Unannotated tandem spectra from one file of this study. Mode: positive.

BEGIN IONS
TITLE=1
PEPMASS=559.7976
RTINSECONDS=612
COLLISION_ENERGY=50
129.1014 100
102.0540 59
186.1229 42
127.0493 33
84.0798 33
72.0798 30
256.0921 23
84.0435 20
130.0490 16
147.0756 14
203.1206 11
99.0545 11
86.0954 9
104.0519 9
199.0705 8
145.0598 8
117.0648 8
171.1118 7
110.0702 7
370.2447 7
260.1597 7
257.1603 7
56.0484 7
171.1483 6
281.1965 6
185.0914 6
233.0946 5
158.0988 5
199.1432 5
228.0972 5
143.1169 5
167.0804 5
130.1046 4
70.0640 4
274.1026 4
181.0961 4
END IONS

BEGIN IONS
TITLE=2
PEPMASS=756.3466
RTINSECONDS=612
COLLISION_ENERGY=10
756.3450 100
377.1651 6
205.0800 3
276.1172 2
187.0705 2
577.2821 1
719.3320 1
378.1683 1
747.3385 1
END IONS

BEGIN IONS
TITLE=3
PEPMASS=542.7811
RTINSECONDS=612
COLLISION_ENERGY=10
542.7806 100
472.9451 6
534.9667 6
473.2790 5
535.3004 5
377.0279 4
535.6361 2
377.1489 2
348.1365 2
437.1814 2
538.7784 1
394.9875 1
491.9511 1
538.5278 1
376.0034 1
539.0275 1
374.9996 1
178.2304 1
463.9487 1
492.2861 1
END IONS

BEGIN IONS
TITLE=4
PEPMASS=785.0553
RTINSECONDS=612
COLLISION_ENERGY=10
785.3890 100
785.0551 83
784.8854 1
END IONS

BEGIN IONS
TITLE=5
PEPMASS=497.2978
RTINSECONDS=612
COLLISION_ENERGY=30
350.2284 100
120.0793 63
267.1482 56
350.7298 30
70.0635 17
474.3029 14
184.0719 14
423.7624 12
129.1007 11
497.2974 9
295.1432 8
104.1053 8
268.1513 7
226.1538 6
424.2643 5
351.2311 5
300.6938 4
121.0825 4
428.8931 4
80.9460 3
341.2226 3
400.9201 3
301.7010 3
469.2878 1
410.9493 1
END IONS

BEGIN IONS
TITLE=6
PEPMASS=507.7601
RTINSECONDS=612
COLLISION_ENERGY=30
86.0962 100
106.0497 83
110.0711 57
186.1235 42
60.0441 41
72.0806 23
88.0391 23
351.1772 17
333.1669 13
225.0982 13
219.1339 11
237.1342 6
87.0550 6
169.0970 5
214.1186 5
334.1509 5
87.0995 5
141.1019 4
127.0863 4
70.0648 4
305.1586 4
111.0742 4
155.0811 4
438.2097 4
219.1235 3
316.1403 3
254.1499 3
101.0705 3
201.1233 3
247.1188 3
226.1547 3
159.0915 3
129.0656 3
221.9610 3
187.1270 3
115.0863 3
END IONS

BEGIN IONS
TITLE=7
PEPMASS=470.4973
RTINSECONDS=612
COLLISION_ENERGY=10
470.4970 100
466.2416 10
201.0868 8
466.4921 8
148.0605 8
173.0918 4
465.9954 2
466.7410 2
433.7336 1
END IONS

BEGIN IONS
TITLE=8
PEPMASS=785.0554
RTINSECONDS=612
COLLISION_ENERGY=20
785.0551 100
106.0499 10
750.3751 9
129.1022 9
750.0403 7
693.3562 7
483.2195 7
369.1768 6
187.0713 5
750.7089 5
779.3836 5
217.0819 4
292.1139 4
779.7173 3
235.0924 3
363.1507 3
674.8596 3
779.0510 3
619.3048 2
694.3591 2
465.2086 2
274.1036 2
751.0441 2
567.7924 2
780.0497 2
739.3795 2
618.3162 2
675.3600 2
258.1085 2
656.3607 2
491.2088 1
484.2226 1
676.3293 1
739.8822 1
748.3462 1
514.2629 1
END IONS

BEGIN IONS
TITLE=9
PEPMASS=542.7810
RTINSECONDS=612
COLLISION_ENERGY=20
463.9475 100
435.2502 88
102.0552 85
472.9449 76
437.1812 73
187.0715 58
70.0654 52
473.2791 52
377.1490 49
86.0967 44
464.2819 42
339.1316 39
348.1369 39
534.9661 30
535.3002 29
435.9188 29
290.1457 26
491.9520 26
492.2865 25
115.0868 24
429.2465 22
307.1325 22
311.1896 21
368.1430 19
159.0766 19
129.1024 16
84.0446 16
481.7165 15
438.1835 13
429.9115 13
535.6347 12
425.9179 12
542.7791 12
375.2187 12
359.0141 11
284.1167 11
END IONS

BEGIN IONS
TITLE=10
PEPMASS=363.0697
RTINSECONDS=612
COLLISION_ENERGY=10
363.0695 100
340.0239 4
322.0133 3
278.0233 1
149.0233 1
END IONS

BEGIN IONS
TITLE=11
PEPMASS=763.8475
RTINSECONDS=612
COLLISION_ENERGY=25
173.0916 100
110.0709 62
415.1456 41
344.1084 40
310.1506 20
763.8475 14
486.1830 12
70.0647 11
229.0816 7
100.0389 6
292.1403 6
245.0766 5
416.1488 5
174.0951 5
345.1119 4
316.1135 4
102.0546 4
235.1186 4
130.0495 3
200.1026 3
413.1934 3
101.0705 3
387.1513 3
300.1555 3
120.0803 3
111.0742 2
397.1355 2
329.1454 2
438.2087 2
556.7776 2
326.0982 2
84.0439 2
585.2771 1
677.8041 1
298.1027 1
274.0915 1
END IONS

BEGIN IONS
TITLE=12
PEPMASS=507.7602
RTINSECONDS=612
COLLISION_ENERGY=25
106.0497 100
86.0963 86
60.0442 37
186.1235 30
110.0711 20
88.0391 19
351.1774 15
219.1338 14
72.0806 11
333.1669 9
214.1184 6
305.1583 5
87.0550 5
225.0978 5
87.0995 5
237.1343 4
438.2089 4
201.1232 3
261.1269 2
352.1806 2
107.0528 2
275.1239 2
169.0969 2
129.0655 2
334.1506 2
101.0706 2
297.1471 2
187.1266 2
159.0915 1
241.1290 1
115.0864 1
141.1020 1
221.9606 1
491.2363 1
131.0810 1
129.1020 1
END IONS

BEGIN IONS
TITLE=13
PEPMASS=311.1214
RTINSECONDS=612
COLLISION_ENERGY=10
311.1212 100
288.9283 15
247.9285 4
287.9224 3
270.9182 2
246.9051 2
287.8888 2
270.8862 2
180.0265 2
306.9388 2
247.0123 2
270.9429 2
288.9546 1
283.1755 1
154.0834 1
80.9473 1
244.9287 1
265.9394 1
293.2107 1
271.0226 1
247.9033 1
270.8610 1
264.9153 1
END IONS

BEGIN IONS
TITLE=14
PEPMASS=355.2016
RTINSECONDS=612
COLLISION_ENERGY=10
355.2014 100
331.9156 4
332.9165 1
308.8994 1
315.0538 1
290.9697 1
103.0756 1
END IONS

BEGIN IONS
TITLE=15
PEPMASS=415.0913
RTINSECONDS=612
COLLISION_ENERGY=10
415.0908 100
355.0697 4
397.2957 3
288.9213 2
271.1530 2
299.0790 1
311.0793 1
387.8446 1
327.0745 1
278.8929 1
350.8619 1
398.2976 1
397.0803 1
285.0634 1
END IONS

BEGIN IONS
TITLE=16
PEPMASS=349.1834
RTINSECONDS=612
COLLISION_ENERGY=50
349.1831 100
84.9589 8
56.9639 5
70.0642 4
276.8757 3
102.9693 2
258.8649 2
176.9375 2
82.9438 2
84.0799 2
80.9468 1
210.9205 1
120.0798 1
192.9097 1
194.9482 1
81.0689 1
55.0533 1
67.0533 1
226.8929 1
120.9797 1
95.0846 1
86.0956 1
69.0690 1
57.0689 1
END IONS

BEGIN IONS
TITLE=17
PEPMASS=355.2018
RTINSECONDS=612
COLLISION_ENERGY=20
355.2015 100
72.0809 5
308.8999 4
103.0754 2
331.9156 1
309.2784 1
144.0806 1
309.9008 1
212.1282 1
90.0912 1
91.0573 1
290.9697 1
315.0539 1
326.9099 1
285.0096 1
END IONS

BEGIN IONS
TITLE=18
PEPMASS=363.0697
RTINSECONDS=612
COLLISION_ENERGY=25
363.0695 100
243.1204 6
110.0715 2
283.1129 2
278.0235 2
296.0342 1
142.9387 1
173.9974 1
238.9637 1
84.0810 1
149.0235 1
241.0023 1
70.0653 1
211.9766 1
210.0186 1
END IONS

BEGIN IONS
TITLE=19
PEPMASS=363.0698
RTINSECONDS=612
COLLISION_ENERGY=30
363.0694 100
243.1203 17
142.9387 7
283.1127 7
110.0715 5
173.9975 3
238.9638 2
84.0810 2
278.0233 1
70.0653 1
211.9764 1
244.1239 1
241.0020 1
130.0077 1
149.0235 1
86.0965 1
344.1716 1
84.0445 1
195.0606 1
296.0340 1
334.1870 1
233.1396 1
210.0185 1
127.9920 1
194.9740 1
END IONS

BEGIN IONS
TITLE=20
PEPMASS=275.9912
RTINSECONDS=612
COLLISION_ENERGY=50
196.0345 100
84.9598 54
163.8853 28
180.8882 19
56.9649 18
102.9703 15
158.9277 12
176.9384 10
58.9604 8
105.0698 8
91.0541 8
111.8691 7
55.9343 6
81.0697 6
181.0840 6
110.0600 5
79.0541 5
67.0541 5
120.9807 4
108.0443 4
93.0698 4
197.1155 4
106.0732 4
55.0541 4
154.0859 4
181.8957 4
192.9111 4
95.0855 2
134.0599 2
178.0241 2
182.0917 1
55.0178 1
145.8750 1
116.9858 1
145.1012 1
167.9375 1
END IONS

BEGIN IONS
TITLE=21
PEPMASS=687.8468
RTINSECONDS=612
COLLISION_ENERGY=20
218.1137 100
200.1033 53
328.1616 30
417.2091 30
346.1722 27
201.0873 26
101.0713 26
329.1457 22
257.1247 21
189.0161 20
644.3282 15
400.1825 14
516.2785 13
240.0981 13
369.2135 13
270.1452 9
311.1355 9
72.0810 8
387.2246 8
146.0926 6
84.0446 6
219.1171 6
418.2121 6
427.2307 6
86.0967 5
515.2849 5
514.2623 5
642.3220 5
201.1233 5
210.9979 5
355.0303 5
497.2722 5
299.1715 4
645.3311 4
626.3165 4
359.2298 4
END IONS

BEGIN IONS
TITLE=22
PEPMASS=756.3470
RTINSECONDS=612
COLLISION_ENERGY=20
377.1646 100
205.0790 96
756.3459 87
187.0684 80
276.1166 61
645.3028 54
302.1323 49
718.8301 45
201.0842 43
636.2975 41
609.7840 39
645.8034 35
636.7977 33
577.2812 32
719.3313 31
618.7896 27
610.2855 22
72.0774 20
173.0891 20
476.2336 20
600.7784 19
709.8257 18
654.3072 17
559.2612 16
710.3235 16
619.2908 15
654.8109 14
747.3401 14
129.0991 14
378.1673 13
502.2489 13
102.0516 12
120.0776 12
601.2785 11
646.3043 11
719.8322 10
END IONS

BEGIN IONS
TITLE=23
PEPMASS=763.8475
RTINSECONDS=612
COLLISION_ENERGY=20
763.8466 100
173.0921 16
677.8042 7
110.0714 6
415.1457 5
310.1510 5
678.3059 4
486.1833 4
344.1091 2
585.2772 2
592.2952 2
300.1556 2
678.8090 1
70.0653 1
713.3728 1
685.2785 1
424.2185 1
438.2093 1
592.7977 1
174.0955 1
663.8074 1
755.3370 1
80.9479 1
521.2657 1
135.0028 1
556.7786 1
416.1489 1
487.1868 1
664.3086 1
614.2414 1
649.8102 1
567.2764 1
229.0818 1
292.1399 1
311.1539 1
END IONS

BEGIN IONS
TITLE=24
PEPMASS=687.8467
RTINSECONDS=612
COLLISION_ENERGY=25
200.1032 100
218.1137 98
201.0872 51
101.0713 51
328.1616 42
240.0983 34
329.1456 31
72.0812 27
346.1721 21
257.1246 20
270.1449 20
189.0161 19
84.0448 18
417.2091 17
400.1822 16
311.1349 15
86.0969 12
369.2134 12
312.1192 11
315.1664 10
146.0927 9
201.1234 9
459.9395 8
299.1713 8
258.1088 8
515.2830 8
427.2297 8
355.0302 8
359.2292 8
341.2187 7
228.1345 6
183.0766 6
239.1141 6
345.1408 6
444.2095 6
210.9981 5
END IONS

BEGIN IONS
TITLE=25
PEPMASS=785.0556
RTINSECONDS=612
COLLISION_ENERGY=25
129.1023 100
106.0499 61
483.2195 55
369.1766 41
693.3561 40
785.0549 39
187.0713 38
217.0818 31
84.0809 23
465.2092 22
86.0965 20
313.1870 16
694.3591 15
258.1084 14
676.3290 13
484.2227 13
102.0550 13
619.3044 12
70.0652 12
656.3612 12
235.0924 12
466.1891 12
274.1034 12
363.1507 11
292.1140 11
779.3844 10
60.0445 10
567.7927 9
750.3740 9
101.0710 9
665.3612 9
618.3169 8
514.2614 8
370.1801 8
491.2099 7
183.1490 7
END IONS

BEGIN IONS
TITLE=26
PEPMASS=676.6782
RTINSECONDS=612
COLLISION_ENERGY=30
110.0710 100
186.1234 63
72.0805 19
333.1667 19
225.0980 18
351.1772 18
605.9734 8
169.0969 8
605.6409 7
86.0962 7
141.1020 7
237.1344 6
599.6387 6
214.1184 5
599.9718 5
334.1509 5
219.1238 5
316.1400 5
111.0742 5
127.0862 4
187.1270 4
70.0648 4
438.2098 4
254.1500 3
197.1030 3
265.1297 3
600.3063 3
334.1705 3
219.1341 3
606.3101 2
352.1810 2
207.0873 2
166.0610 2
179.0923 2
220.1083 2
247.1188 2
END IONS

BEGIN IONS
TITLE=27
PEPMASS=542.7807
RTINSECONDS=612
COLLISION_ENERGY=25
70.0654 100
102.0552 82
86.0967 68
437.1813 46
187.0714 44
115.0868 41
435.2503 31
307.1324 29
84.0446 22
159.0766 20
129.1024 19
84.0810 19
290.1460 19
502.2258 18
311.1893 17
463.9474 17
183.1493 15
339.1311 14
366.7050 12
375.2187 12
377.1490 12
429.2467 12
348.1365 11
373.1829 10
481.7149 10
379.2453 9
508.2863 9
435.9192 8
464.2819 8
359.0140 8
297.1919 7
438.1835 7
298.1269 7
211.1442 7
368.1436 7
141.0658 7
END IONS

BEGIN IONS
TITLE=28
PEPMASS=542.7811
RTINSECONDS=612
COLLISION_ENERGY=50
70.0655 100
84.0811 71
86.0968 46
110.0716 36
84.0448 32
129.1025 27
102.0553 26
267.1090 11
373.1830 9
115.0869 8
251.1503 8
187.0716 7
56.0499 7
101.0713 7
273.1197 6
380.1929 6
183.1496 6
152.1436 6
159.0766 6
195.0767 6
502.2253 5
223.1190 5
171.1131 5
71.0689 5
112.0873 5
197.1650 5
290.1462 5
141.0662 4
224.1760 4
153.1024 4
60.0448 4
408.1878 4
362.1827 4
181.1337 4
239.1141 4
229.0091 4
END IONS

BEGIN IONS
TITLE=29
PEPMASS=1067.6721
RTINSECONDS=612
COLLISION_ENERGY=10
1009.8536 100
1010.0528 94
1009.6559 74
1010.2518 70
1010.4513 39
1067.6760 30
1009.4610 26
1010.6509 22
951.4344 15
951.8366 14
951.6353 13
952.0348 11
292.1025 9
274.0920 8
977.6419 8
1010.8465 8
977.2436 7
977.4417 6
657.2339 6
977.8403 5
951.2347 5
919.0236 4
919.2233 4
366.1396 3
978.0455 3
952.2313 3
204.0867 2
919.4244 2
919.6265 2
454.1559 1
977.0404 1
952.4354 1
END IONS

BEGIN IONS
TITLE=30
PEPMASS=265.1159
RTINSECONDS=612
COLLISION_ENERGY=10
265.1160 100
152.0316 2
135.0024 1
END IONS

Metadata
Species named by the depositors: Homo sapiens
Project: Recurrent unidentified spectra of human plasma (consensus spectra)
